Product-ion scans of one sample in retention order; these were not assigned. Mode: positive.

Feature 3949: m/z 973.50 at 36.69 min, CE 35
(467.14 75); (503.13 667); (647.30 74); (681.23 80); (713.31 98); (729.47 101); (745.28 110); (779.36 131); (797.55 80); (811.26 330); (844.28 106); (884.99 90); (922.41 100); (923.22 139); (929.24 767); (940.27 221); (941.30 999); (955.23 856)

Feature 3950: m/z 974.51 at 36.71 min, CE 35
(503.18 366); (504.12 344); (564.10 86); (608.12 72); (649.66 84); (746.33 72); (769.66 85); (780.21 187); (811.33 152); (812.32 596); (813.52 89); (827.18 209); (840.47 91); (845.28 192); (924.41 99); (930.43 463); (942.40 999); (956.35 851)

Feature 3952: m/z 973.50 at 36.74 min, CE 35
(503.11 999); (725.36 65); (745.23 71); (760.27 75); (761.40 68); (778.41 120); (779.36 93); (792.89 76); (811.02 392); (826.95 70); (922.44 146); (923.37 146); (929.19 453); (940.29 616); (941.31 876); (954.46 185); (955.42 400); (956.42 78)

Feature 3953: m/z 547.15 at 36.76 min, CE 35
(299.15 999)

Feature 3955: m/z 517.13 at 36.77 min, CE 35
(269.12 999)

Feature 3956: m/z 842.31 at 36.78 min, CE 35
(297.18 574); (339.20 303); (353.08 923); (363.16 465); (371.18 333); (377.19 308); (395.12 497); (419.23 999); (437.16 404); (443.15 389); (461.14 511); (523.09 337); (541.06 299); (547.13 335); (565.06 337); (577.05 354); (771.05 300); (806.97 420)

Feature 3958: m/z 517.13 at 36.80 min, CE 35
(269.11 999)

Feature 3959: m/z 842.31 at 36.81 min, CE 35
(265.11 290); (297.14 593); (321.14 300); (339.21 308); (353.06 915); (363.15 497); (371.15 297); (377.16 314); (395.14 533); (419.15 999); (437.13 386); (443.16 418); (461.23 499); (523.12 323); (541.05 299); (577.10 369); (771.20 350); (806.92 429)

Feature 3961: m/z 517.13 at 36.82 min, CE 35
(269.12 999)

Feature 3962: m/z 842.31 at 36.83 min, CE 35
(297.23 646); (339.13 289); (353.14 999); (363.25 521); (371.16 319); (377.20 339); (395.15 594); (419.16 990); (437.20 374); (443.24 538); (461.16 531); (523.07 391); (541.08 361); (547.06 320); (565.11 327); (577.02 315); (771.14 304); (806.87 480)

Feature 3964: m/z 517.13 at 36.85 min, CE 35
(269.08 999)

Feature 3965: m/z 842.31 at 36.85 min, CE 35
(265.12 314); (297.21 612); (339.22 332); (353.15 957); (363.16 551); (371.16 361); (377.24 342); (395.20 611); (419.11 999); (437.26 439); (443.23 493); (461.23 587); (523.12 334); (541.18 345); (565.11 316); (577.14 411); (771.14 392); (807.06 372)

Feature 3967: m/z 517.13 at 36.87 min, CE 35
(269.12 999)

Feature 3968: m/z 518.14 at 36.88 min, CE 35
(269.16 636); (270.12 999)

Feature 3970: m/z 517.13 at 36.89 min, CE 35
(269.11 999)

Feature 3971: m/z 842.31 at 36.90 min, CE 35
(265.18 318); (297.14 738); (339.12 497); (353.09 992); (363.15 516); (371.21 328); (377.16 276); (395.14 771); (419.23 999); (437.17 523); (443.19 316); (461.25 452); (505.26 287); (523.11 379); (541.15 480); (577.17 310); (788.96 366); (806.89 361)

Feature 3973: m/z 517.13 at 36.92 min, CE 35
(269.13 999)

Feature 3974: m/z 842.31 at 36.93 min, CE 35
(265.17 249); (297.22 667); (339.18 411); (353.21 999); (363.15 455); (371.15 350); (377.23 226); (395.20 647); (419.17 755); (437.25 431); (443.21 233); (461.12 373); (523.16 331); (541.18 432); (577.04 336); (797.27 717); (798.36 227); (806.82 258)

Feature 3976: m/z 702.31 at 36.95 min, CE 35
(288.10 24); (325.21 22); (339.24 59); (345.16 43); (357.12 308); (359.24 88); (380.22 56); (413.20 430); (415.15 174); (505.22 63); (517.20 128); (555.22 45); (573.16 999); (613.28 235); (634.22 36); (646.20 22); (684.24 56)

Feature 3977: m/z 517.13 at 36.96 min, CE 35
(269.13 999)

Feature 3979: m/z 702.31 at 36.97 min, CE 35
(235.10 20); (288.09 30); (339.24 65); (345.03 37); (357.10 334); (359.12 98); (380.22 44); (413.17 389); (415.21 168); (505.16 67); (517.18 123); (555.18 23); (573.19 999); (613.30 242); (634.15 33); (684.18 59)

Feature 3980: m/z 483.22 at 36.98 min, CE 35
(185.08 21); (203.14 150); (247.24 33); (259.07 277); (303.17 90); (321.23 999); (322.25 43); (455.35 190); (465.27 86)

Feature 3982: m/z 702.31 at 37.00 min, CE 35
(288.12 31); (339.12 70); (345.10 34); (357.14 342); (359.16 104); (380.23 55); (413.15 394); (415.15 186); (505.25 78); (517.18 127); (573.16 999); (613.27 247); (634.14 36); (684.25 55)

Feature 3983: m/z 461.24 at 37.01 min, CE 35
(249.89 109); (250.81 105); (299.00 154); (317.22 94); (325.25 89); (330.99 102); (351.26 95); (369.34 103); (373.20 235); (387.28 133); (389.26 561); (405.18 156); (415.25 84); (425.17 162); (433.17 99); (443.16 999); (451.59 107); (452.28 106)

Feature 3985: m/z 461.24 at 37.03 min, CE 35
(250.21 170); (281.22 124); (299.03 184); (317.05 219); (325.16 130); (331.21 208); (349.19 115); (373.11 385); (387.34 148); (389.11 714); (400.95 209); (405.28 129); (415.16 198); (417.29 216); (431.43 124); (443.23 999); (446.37 155); (451.67 221)

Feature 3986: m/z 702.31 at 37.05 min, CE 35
(288.08 30); (325.30 21); (339.16 59); (345.15 29); (357.11 314); (359.22 113); (380.24 58); (413.13 368); (415.14 173); (505.23 75); (517.24 110); (573.15 999); (613.37 222); (634.14 33); (646.05 27); (684.32 58)

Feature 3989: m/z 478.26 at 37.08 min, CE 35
(243.09 29); (271.08 20); (299.19 113); (311.12 51); (312.14 85); (340.22 25); (355.13 134); (356.10 228); (374.40 24); (382.17 23); (392.20 50); (434.11 999); (460.25 21)

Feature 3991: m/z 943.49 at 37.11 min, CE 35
(449.25 46); (651.31 61); (695.24 258); (767.22 53); (779.37 54); (781.70 39); (814.21 45); (837.47 50); (839.47 71); (855.39 359); (857.37 167); (867.02 38); (881.49 87); (898.69 67); (899.38 999); (907.44 72); (911.30 81); (925.36 487)

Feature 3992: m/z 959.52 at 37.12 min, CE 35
(469.28 82); (503.02 60); (569.40 114); (621.28 180); (631.27 773); (632.53 85); (699.06 62); (711.39 42); (731.32 999); (732.46 55); (783.44 73); (797.36 327); (811.37 36); (873.33 62); (889.38 50); (915.24 420); (927.38 42); (941.39 215)

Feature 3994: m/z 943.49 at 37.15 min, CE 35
(447.19 64); (651.21 80); (695.24 98); (745.16 60); (767.31 109); (781.44 108); (813.46 65); (814.37 49); (839.22 102); (855.35 434); (857.25 269); (875.13 50); (881.35 68); (898.91 163); (899.51 999); (907.37 54); (911.42 110); (925.37 493)

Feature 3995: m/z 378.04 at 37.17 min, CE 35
(309.96 999)

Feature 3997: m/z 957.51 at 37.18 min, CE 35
(449.33 78); (487.19 53); (531.12 137); (603.39 69); (631.39 97); (697.30 198); (709.30 57); (729.31 97); (781.30 209); (782.32 54); (794.62 72); (795.56 141); (853.25 94); (859.43 118); (870.99 100); (913.27 999); (938.26 55); (939.34 197)

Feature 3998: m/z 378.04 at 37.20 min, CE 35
(309.99 999)

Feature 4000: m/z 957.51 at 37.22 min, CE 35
(531.29 69); (631.28 119); (632.39 54); (697.19 72); (729.32 125); (731.41 59); (748.50 75); (781.33 103); (794.41 59); (795.39 120); (852.44 45); (853.39 120); (859.37 115); (895.30 54); (913.32 999); (925.04 70); (938.58 69); (939.42 230)

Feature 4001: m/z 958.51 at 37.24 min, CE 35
(469.31 104); (621.28 209); (631.36 242); (731.40 157); (749.07 72); (778.08 88); (782.18 68); (796.31 215); (797.25 71); (829.37 107); (860.29 124); (872.03 69); (890.38 91); (896.29 77); (914.33 999); (922.23 86); (926.12 80); (940.27 625)

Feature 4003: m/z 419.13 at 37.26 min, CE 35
(257.09 999); (401.04 25)

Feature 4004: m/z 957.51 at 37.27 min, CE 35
(629.29 156); (631.34 394); (697.32 65); (709.46 71); (729.36 343); (731.38 199); (748.44 123); (749.52 252); (777.34 98); (781.39 108); (795.40 373); (852.63 116); (853.37 265); (859.47 259); (871.29 77); (913.29 999); (925.37 147); (939.25 647)

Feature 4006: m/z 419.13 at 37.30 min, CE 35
(257.12 999); (401.11 24)

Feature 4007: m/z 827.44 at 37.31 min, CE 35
(439.36 225); (453.32 273); (471.29 200); (579.23 282); (599.34 210); (629.29 217); (664.25 212); (665.09 301); (696.26 321); (739.21 262); (752.27 359); (753.05 495); (765.26 235); (767.48 162); (783.35 999); (808.49 225); (809.29 893); (810.31 205)

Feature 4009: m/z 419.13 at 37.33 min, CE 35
(257.10 999); (400.99 25)

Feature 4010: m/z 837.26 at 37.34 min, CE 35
(323.23 393); (341.20 112); (505.20 105); (589.20 161); (636.44 97); (638.50 128); (639.57 134); (661.31 158); (674.32 151); (675.31 440); (749.46 112); (751.17 161); (792.46 508); (793.28 999); (804.28 122); (805.27 357); (818.44 537); (819.26 683)

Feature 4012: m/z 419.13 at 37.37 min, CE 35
(257.07 999); (401.11 24)

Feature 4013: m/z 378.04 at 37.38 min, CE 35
(309.99 999)

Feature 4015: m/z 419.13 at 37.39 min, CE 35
(257.06 999); (401.07 26)

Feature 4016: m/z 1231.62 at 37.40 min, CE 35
(547.36 189); (565.02 368); (767.29 337); (773.49 186); (805.61 223); (835.30 185); (873.27 162); (937.03 256); (939.34 222); (961.42 302); (965.52 178); (971.34 753); (1069.38 421); (1119.21 178); (1143.41 306); (1171.27 166); (1187.46 999); (1199.31 308)

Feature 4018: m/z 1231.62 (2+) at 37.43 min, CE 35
(678.24 219); (809.36 99); (860.58 139); (971.28 375); (981.41 122); (1032.57 122); (1048.44 129); (1058.67 150); (1069.25 206); (1080.37 161); (1098.39 142); (1139.86 196); (1142.33 97); (1169.27 235); (1187.23 999); (1187.95 378); (1213.42 450); (1215.42 133)

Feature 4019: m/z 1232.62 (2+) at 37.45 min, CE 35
(599.61 284); (761.20 404); (768.32 351); (778.34 248); (792.24 696); (810.51 234); (828.29 220); (890.46 271); (972.39 450); (984.43 445); (1052.40 186); (1070.50 618); (1128.71 231); (1143.97 291); (1176.29 205); (1187.26 328); (1188.20 999); (1214.18 842)

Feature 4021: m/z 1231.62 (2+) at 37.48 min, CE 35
(681.15 111); (701.04 95); (751.31 129); (767.05 103); (768.56 187); (783.64 162); (835.12 306); (937.49 150); (965.66 134); (971.45 999); (972.42 224); (1055.36 106); (1061.57 109); (1069.40 441); (1079.13 128); (1145.34 170); (1187.40 639); (1213.49 487)

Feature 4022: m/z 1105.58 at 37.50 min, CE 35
(667.45 190); (748.11 166); (749.31 189); (833.25 148); (863.40 403); (896.46 391); (943.40 278); (948.69 360); (949.68 155); (994.75 537); (999.37 192); (1019.41 185); (1043.84 145); (1061.50 999); (1073.50 186); (1077.60 823); (1078.71 200); (1087.26 597)

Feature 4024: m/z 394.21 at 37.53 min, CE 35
(127.04 59); (145.02 29); (230.92 261); (248.90 999); (266.01 24); (323.25 21); (341.17 88); (358.93 75)

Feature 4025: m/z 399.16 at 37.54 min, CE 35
(243.12 285); (271.19 30); (287.06 999); (289.08 43); (313.25 46); (355.28 800)

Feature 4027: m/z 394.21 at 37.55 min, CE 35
(127.06 66); (144.99 28); (230.54 48); (231.14 221); (248.90 999); (255.18 21); (266.05 25); (283.95 20); (323.08 23); (341.12 98); (358.48 21); (359.08 60)

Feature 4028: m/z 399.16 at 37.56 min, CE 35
(227.19 22); (243.13 281); (271.17 25); (287.05 999); (289.13 40); (313.15 37); (355.20 739)

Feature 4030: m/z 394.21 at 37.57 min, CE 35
(126.99 65); (145.06 27); (231.00 263); (237.13 20); (248.89 999); (266.12 21); (323.06 26); (341.13 94); (359.09 68)

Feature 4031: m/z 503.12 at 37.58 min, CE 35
(255.08 999); (417.03 145)

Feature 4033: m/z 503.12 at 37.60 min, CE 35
(255.09 999); (417.11 145)

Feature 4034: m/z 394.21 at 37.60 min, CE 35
(126.97 70); (144.95 31); (230.96 288); (237.12 21); (248.95 999); (323.11 26); (341.10 90); (359.10 74)

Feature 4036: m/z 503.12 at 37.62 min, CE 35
(255.10 999); (417.11 148)

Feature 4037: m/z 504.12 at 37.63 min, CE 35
(255.09 641); (256.08 999); (417.21 44); (418.07 198); (460.15 25); (486.14 20)

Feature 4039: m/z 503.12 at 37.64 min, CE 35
(255.10 999); (417.04 139)

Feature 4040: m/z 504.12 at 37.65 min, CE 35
(255.16 740); (256.09 999); (417.20 48); (418.06 203); (460.19 25); (486.07 27)

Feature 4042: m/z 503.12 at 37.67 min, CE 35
(255.09 999); (417.02 140)

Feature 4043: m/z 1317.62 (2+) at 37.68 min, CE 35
(370.99 132); (433.30 93); (485.61 61); (679.48 99); (721.48 118); (793.81 136); (821.22 117); (831.68 107); (887.81 140); (969.39 637); (1013.72 999); (1057.45 157); (1173.65 592); (1217.73 97); (1255.58 64); (1257.87 102); (1273.48 528); (1299.51 63)

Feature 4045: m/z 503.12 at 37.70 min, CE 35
(255.08 999); (417.03 146)

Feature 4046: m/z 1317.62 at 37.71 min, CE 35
(485.52 56); (599.58 50); (600.24 40); (661.61 68); (721.73 66); (731.03 40); (883.89 55); (885.33 57); (893.41 42); (969.50 335); (995.36 116); (1013.41 382); (1057.42 93); (1141.56 88); (1154.44 60); (1173.50 191); (1273.52 999); (1298.21 44)

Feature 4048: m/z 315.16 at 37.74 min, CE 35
(297.17 999); (300.19 35)

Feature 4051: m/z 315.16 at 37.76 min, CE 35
(297.17 999); (300.11 23)

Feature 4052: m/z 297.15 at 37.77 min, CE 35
(137.05 314); (173.10 999); (187.13 143); (239.17 52); (241.20 68); (255.11 76); (269.26 26); (279.23 207)

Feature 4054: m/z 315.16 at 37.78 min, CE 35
(297.18 999); (300.17 36)

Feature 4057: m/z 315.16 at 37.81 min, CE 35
(283.09 36); (297.14 999); (300.06 58)

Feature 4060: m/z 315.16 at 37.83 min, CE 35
(283.06 38); (297.23 999); (300.07 64)

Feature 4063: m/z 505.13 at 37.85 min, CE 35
(153.03 51); (257.10 999); (281.13 77); (299.12 138); (323.11 60); (365.23 91); (469.00 97); (487.06 117)

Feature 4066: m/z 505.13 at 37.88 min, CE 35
(153.02 48); (257.09 999); (281.11 76); (299.18 132); (323.13 59); (365.12 93); (469.10 87); (487.03 112)

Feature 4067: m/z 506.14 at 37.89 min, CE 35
(153.07 61); (257.10 624); (258.11 999); (281.14 41); (282.12 88); (299.13 64); (300.12 147); (323.16 22); (324.14 70); (365.15 23); (366.12 119); (452.11 26); (470.09 128); (488.06 221)

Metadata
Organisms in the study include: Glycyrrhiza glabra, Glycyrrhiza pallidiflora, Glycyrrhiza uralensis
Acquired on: LTQ-FT (Thermo Fisher Scientific)
Sample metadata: tissue: leaf; isolate: KDRI2022_SE34_GG0001; organism: Glycyrrhiza glabra
Data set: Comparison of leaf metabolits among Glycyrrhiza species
